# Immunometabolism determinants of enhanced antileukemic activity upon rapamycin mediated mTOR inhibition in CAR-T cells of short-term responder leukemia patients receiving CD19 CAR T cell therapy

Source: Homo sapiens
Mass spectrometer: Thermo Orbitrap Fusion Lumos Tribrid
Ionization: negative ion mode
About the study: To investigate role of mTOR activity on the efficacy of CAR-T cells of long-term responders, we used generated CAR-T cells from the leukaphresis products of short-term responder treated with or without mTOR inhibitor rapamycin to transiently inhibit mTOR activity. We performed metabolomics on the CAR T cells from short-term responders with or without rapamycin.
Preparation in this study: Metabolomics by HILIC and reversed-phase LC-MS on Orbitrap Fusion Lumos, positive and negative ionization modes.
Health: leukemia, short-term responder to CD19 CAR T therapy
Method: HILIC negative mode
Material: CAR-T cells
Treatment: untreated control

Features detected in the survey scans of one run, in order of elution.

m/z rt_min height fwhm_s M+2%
146.0248 1.52 6.7e4 20 -
319.2310 1.52 6.5e4 15 -
173.0042 1.52 6.4e4 5 -
229.1639 1.52 5.1e4 8 -
112.0405 1.52 5.0e4 18 -
287.1428 1.52 4.9e4 5 -
237.0914 1.52 4.5e4 5 -
118.9269 1.53 3.6e5 13 -
213.1496 1.53 3.0e5 10 -
257.2122 1.53 2.9e5 5 -
311.2956 1.53 2.1e5 18 -
183.9920 1.53 2.1e5 339 -
114.9363 1.53 1.8e5 3 -
365.2674 1.53 1.6e5 12 -
242.9946 1.53 1.4e5 5 -
112.0154 1.53 1.2e5 17 -
296.9814 1.53 8.2e4 22 -
337.3113 1.53 6.5e4 15 -
339.3268 1.53 6.3e4 18 -
112.0042 1.53 6.0e4 17 -
98.9491 1.53 6.0e4 22 -
100.0041 1.53 5.7e4 182 -
171.1391 1.53 5.5e4 17 -
143.0351 1.53 5.5e4 14 -
317.1606 1.53 5.4e4 18 -
279.2329 1.53 4.7e4 14 -
185.1548 1.53 4.5e4 5 -
215.0513 1.53 4.5e4 12 -
269.2122 1.54 5.4e5 7 -
227.2017 1.54 4.1e5 13 -
269.2486 1.54 3.4e5 14 -
241.9964 1.54 3.2e5 6 -
379.2521 1.54 2.8e5 7 -
352.2130 1.54 1.8e5 17 -
351.2207 1.54 1.7e5 7 -
241.2174 1.54 1.4e5 14 -
179.0714 1.54 8.2e4 327 -
213.1860 1.54 7.0e4 18 -
156.9985 1.54 6.6e4 18 -
248.5816 1.54 6.5e4 5 -
129.0922 1.54 5.1e4 9 -
381.3739 1.54 4.6e4 20 -
243.0097 1.55 5.0e5 341 -
327.1636 1.55 3.2e5 6 -
310.2024 1.55 1.3e5 6 -
337.2363 1.55 1.1e5 13 -
127.0401 1.55 9.0e4 7 -
282.2521 1.55 6.4e4 18 -
369.3011 1.55 5.2e4 14 -
279.1611 1.55 4.5e4 8 -
193.1598 1.56 1.7e5 3 -
249.1860 1.56 1.2e5 4 -
290.1760 1.56 1.1e5 14 -
115.0765 1.56 1.1e5 9 -
311.2229 1.56 9.2e4 15 -
287.9697 1.56 7.3e4 3 -
234.1499 1.56 5.7e4 4 -
278.9873 1.56 5.0e4 54 -
199.1340 1.57 2.8e5 8 -
241.1446 1.57 1.5e5 9 -
226.1449 1.57 1.4e5 6 -
255.0697 1.57 1.0e5 7 -
281.0597 1.57 8.3e4 7 -
346.2600 1.57 7.0e4 19 -
183.0045 1.57 4.8e4 68 -
160.9374 1.58 2.3e5 11 -
206.1550 1.58 1.1e5 24 -
112.9819 1.58 9.8e4 4 -
283.1918 1.58 9.2e4 15 -
193.0869 1.58 4.9e4 21 -
243.1965 1.59 1.8e5 5 -
313.1480 1.59 1.1e5 5 -
197.1183 1.59 6.9e4 6 -
243.9167 1.59 5.6e4 17 -
327.2541 1.59 5.0e4 7 -
168.1030 1.59 4.7e4 3 -
227.0384 1.59 4.6e4 9 -
185.1183 1.60 4.5e5 5 -
180.0337 1.60 1.9e5 16 -
653.3020 1.60 1.6e5 4 -
291.1997 1.60 1.1e5 15 -
160.9115 1.60 1.0e5 90 -
355.1876 1.60 9.5e4 10 -
255.0334 1.60 7.0e4 14 -
220.1468 1.61 2.4e5 4 -
229.1809 1.61 2.2e5 3 -
270.1711 1.61 1.7e5 3 -
185.0278 1.61 1.7e5 7 -
227.1289 1.61 1.4e5 5 -
132.9918 1.61 1.4e5 297 -
313.2385 1.61 1.3e5 8 -
372.1664 1.61 5.6e4 7 -
226.1085 1.61 5.6e4 6 -
378.1536 1.61 5.5e4 2 -
153.9816 1.61 4.9e4 6 -
171.0122 1.62 2.9e5 3 -
215.1652 1.62 2.7e5 3 -
213.1132 1.62 1.2e5 3 -
122.9758 1.62 9.0e4 3 -
166.0986 1.62 6.1e4 3 -
299.2227 1.62 5.1e4 6 -
341.1429 1.62 4.8e4 7 -
245.9838 1.63 5.9e5 96 -
157.0871 1.63 3.9e5 5 -
273.1272 1.63 3.9e5 7 -
253.1446 1.63 2.8e5 3 -
315.2540 1.63 2.7e5 3 -
209.1547 1.63 1.8e5 5 -
167.0201 1.63 1.8e5 3 -
285.2073 1.63 1.5e5 4 -
182.0459 1.63 1.0e5 3 -
271.1915 1.63 8.3e4 4 -
71.0139 1.63 7.3e4 12 -
149.0609 1.63 5.8e4 10 -
367.0645 1.63 5.6e4 7 -
256.1555 1.63 5.1e4 4 -
299.1865 1.63 5.1e4 15 -
355.1586 1.63 4.9e4 7 -
201.1496 1.64 1.7e5 3 -
287.2230 1.64 9.7e4 4 -
129.0194 1.64 1.9e5 13 -
112.9898 1.64 1.5e5 16 -
305.1724 1.64 5.9e4 5 -
134.8947 1.65 5.1e5 9 -
245.8948 1.66 7.9e4 10 -
345.2284 1.66 4.7e4 4 -
186.9058 1.67 1.7e5 13 -
183.1027 1.67 1.3e5 7 -
248.8936 1.67 8.6e4 9 -
241.8990 1.67 5.5e4 10 -
225.0077 1.68 1.8e5 4 -
277.1446 1.68 1.8e5 6 -
159.8868 1.68 1.1e5 14 -
243.8993 1.69 2.1e5 13 -
187.1340 1.69 9.6e4 18 -
124.9840 1.70 2.1e5 13 -
293.9433 1.70 1.3e5 8 -
162.9399 1.70 9.8e4 13 -
159.9192 1.70 7.2e4 12 -
197.0429 1.70 6.9e4 15 -
249.8931 1.70 4.6e4 11 -
162.9138 1.71 1.8e5 10 -
119.0170 1.72 4.9e5 2 -
163.9120 1.72 4.6e4 10 -
95.0251 1.73 1.1e5 7 -
201.9061 1.73 1.1e5 15 -
764.5576 1.73 9.4e4 11 -
188.9040 1.73 8.5e4 12 -
231.9436 1.73 6.2e4 11 -
360.1302 1.73 4.5e4 17 -
256.1919 1.74 2.1e5 5 -
249.0322 1.74 9.2e4 6 -
165.0864 1.74 8.5e4 5 -
88.0670 1.74 6.1e4 5 -
371.0598 1.75 3.0e5 7 -
372.9720 1.75 1.1e5 18 -
773.5348 1.75 7.2e4 8 -
244.9759 1.77 9.3e4 19 -
143.9915 1.78 2.4e5 18 -
291.9698 1.78 1.5e5 18 -
288.9763 1.79 9.0e4 108 -
372.0634 1.79 6.9e4 11 -
510.3287 1.80 6.7e4 4 -
774.5416 1.80 4.9e4 8 -
790.5396 1.81 7.4e4 37 -
171.0122 1.82 3.5e5 8 -
305.1719 1.82 1.6e5 5 -
317.1970 1.82 7.8e4 5 -
193.0904 1.82 7.2e4 8 -
327.1539 1.83 8.3e4 5 -
119.9470 1.83 6.6e4 13 -
225.1496 1.84 1.8e5 6 -
243.1602 1.84 1.3e5 21 -
243.1738 1.84 7.2e4 5 -
132.9002 1.84 4.4e4 16 -
324.1795 1.85 2.9e5 5 -
264.1582 1.85 2.0e5 5 -
185.0819 1.85 1.6e5 14 -
211.0976 1.85 1.3e5 13 -
237.1136 1.85 8.0e4 5 -
471.1568 1.85 6.8e4 6 -
280.1500 1.85 5.5e4 4 -
255.1602 1.85 5.1e4 49 -
114.9206 1.85 5.0e4 14 -
278.1528 1.86 1.6e5 5 -
169.0870 1.86 1.3e5 28 -
285.2437 1.86 7.0e4 8 -
300.1347 1.86 5.9e4 5 -
116.9238 1.86 5.6e4 10 -
224.1656 1.86 5.2e4 5 -
215.1652 1.87 7.8e4 9 -
136.8917 1.88 2.0e5 28 -
299.2592 1.88 1.3e5 48 -
135.8948 1.88 8.2e4 24 -
88.9881 1.88 5.8e4 138 -
301.1655 1.88 4.6e4 5 -
173.1183 1.89 5.2e5 11 -
271.2279 1.89 2.2e5 14 -
156.9909 1.89 8.8e4 187 -
337.2363 1.89 6.7e4 73 -
